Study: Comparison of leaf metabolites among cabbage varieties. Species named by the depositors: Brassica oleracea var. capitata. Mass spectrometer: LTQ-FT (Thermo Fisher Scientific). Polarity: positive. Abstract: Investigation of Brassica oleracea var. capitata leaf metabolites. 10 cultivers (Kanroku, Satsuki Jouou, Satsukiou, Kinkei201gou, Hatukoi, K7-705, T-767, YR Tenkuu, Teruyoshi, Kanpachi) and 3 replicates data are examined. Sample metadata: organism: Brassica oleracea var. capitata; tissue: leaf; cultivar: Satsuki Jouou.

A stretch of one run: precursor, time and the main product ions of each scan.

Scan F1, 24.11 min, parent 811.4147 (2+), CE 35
1. 666.0533(119)
2. 679.8920(286)
3. 680.5581(238)
4. 722.7153(124)
5. 727.6935(61)
6. 736.5960(1000)
7. 737.3958(182)
8. 788.1391(171)
9. 793.1933(65)
10. 794.0210(60)
11. 1065.4648(63)
12. 1164.4899(115)
13. 1165.5247(100)
14. 1221.6997(59)

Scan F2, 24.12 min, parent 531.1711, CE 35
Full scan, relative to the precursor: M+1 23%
1. 175.0653(146)
2. 207.0870(830)
3. 351.1037(313)
4. 369.0375(1000)
5. 513.1234(58)

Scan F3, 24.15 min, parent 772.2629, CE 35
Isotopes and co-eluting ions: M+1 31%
1. 291.1579(24)
2. 351.1212(163)
3. 369.1296(610)
4. 530.8967(1000)

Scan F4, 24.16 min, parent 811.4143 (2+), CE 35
1. 666.0563(104)
2. 680.0820(531)
3. 680.9906(122)
4. 722.7082(165)
5. 736.6348(1000)
6. 737.4394(254)
7. 788.1876(203)
8. 793.5836(92)
9. 801.8137(85)
10. 1065.4762(75)
11. 1164.5273(153)
12. 1165.5974(126)
13. 1221.6399(53)
14. 1222.6573(65)

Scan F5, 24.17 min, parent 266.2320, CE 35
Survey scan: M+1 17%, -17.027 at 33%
1. 138.0552(41)
2. 166.1601(140)
3. 167.1366(77)
4. 173.9927(99)
5. 175.1883(23)
6. 202.0956(540)
7. 237.9899(1000)
8. 239.1233(45)
9. 249.1236(112)
10. 250.0004(42)
11. 250.9862(193)

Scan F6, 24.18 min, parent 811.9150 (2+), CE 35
1. 666.4909(185)
2. 680.2396(507)
3. 681.0242(251)
4. 723.0380(147)
5. 736.7892(1000)
6. 737.5277(533)
7. 788.5674(245)
8. 794.0220(116)
9. 802.1805(79)
10. 1066.5337(67)
11. 1164.4980(70)
12. 1165.5310(218)
13. 1166.5374(76)
14. 1222.6479(72)

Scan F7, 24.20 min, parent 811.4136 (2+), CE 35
1. 665.8160(62)
2. 666.4756(82)
3. 679.8348(222)
4. 680.4884(272)
5. 722.4122(65)
6. 723.1209(79)
7. 736.5978(1000)
8. 737.4680(199)
9. 788.1484(186)
10. 793.5839(99)
11. 801.7204(74)
12. 1065.4753(75)
13. 1164.5524(151)
14. 1165.5715(94)

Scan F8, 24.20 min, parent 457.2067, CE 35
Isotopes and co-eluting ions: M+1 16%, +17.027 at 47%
1. 133.1234(47)
2. 191.1305(350)
3. 209.0468(101)
4. 403.1089(42)
5. 420.8702(225)
6. 438.9268(1000)

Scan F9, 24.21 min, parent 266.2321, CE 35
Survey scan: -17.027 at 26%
1. 166.0664(108)
2. 167.1587(21)
3. 174.1008(41)
4. 202.0523(705)
5. 203.0713(31)
6. 223.0147(36)
7. 224.9701(31)
8. 230.2198(45)
9. 237.9616(1000)
10. 239.1129(59)
11. 248.0519(27)
12. 249.2893(159)
13. 251.1942(247)

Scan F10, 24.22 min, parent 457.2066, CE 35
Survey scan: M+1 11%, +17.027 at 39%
1. 133.1723(43)
2. 191.1713(324)
3. 209.1211(122)
4. 395.0160(22)
5. 403.1610(35)
6. 420.9429(224)
7. 438.9394(1000)

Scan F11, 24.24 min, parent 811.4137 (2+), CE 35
1. 666.0671(129)
2. 680.1642(539)
3. 680.8763(107)
4. 722.7335(149)
5. 736.6966(1000)
6. 737.4705(169)
7. 788.2187(199)
8. 789.0240(49)
9. 793.2805(79)
10. 1065.5192(49)
11. 1066.5400(63)
12. 1164.5632(155)
13. 1165.6211(146)
14. 1222.5946(64)

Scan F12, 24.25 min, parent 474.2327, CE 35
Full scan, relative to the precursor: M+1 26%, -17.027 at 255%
1. 165.0530(274)
2. 299.0339(126)
3. 311.3436(90)
4. 337.0822(110)
5. 381.8709(104)
6. 406.3691(146)
7. 411.2762(123)
8. 415.0471(118)
9. 428.0396(181)
10. 429.4928(121)
11. 451.9009(133)
12. 456.1159(1000)
13. 458.2466(78)
14. 458.8486(234)
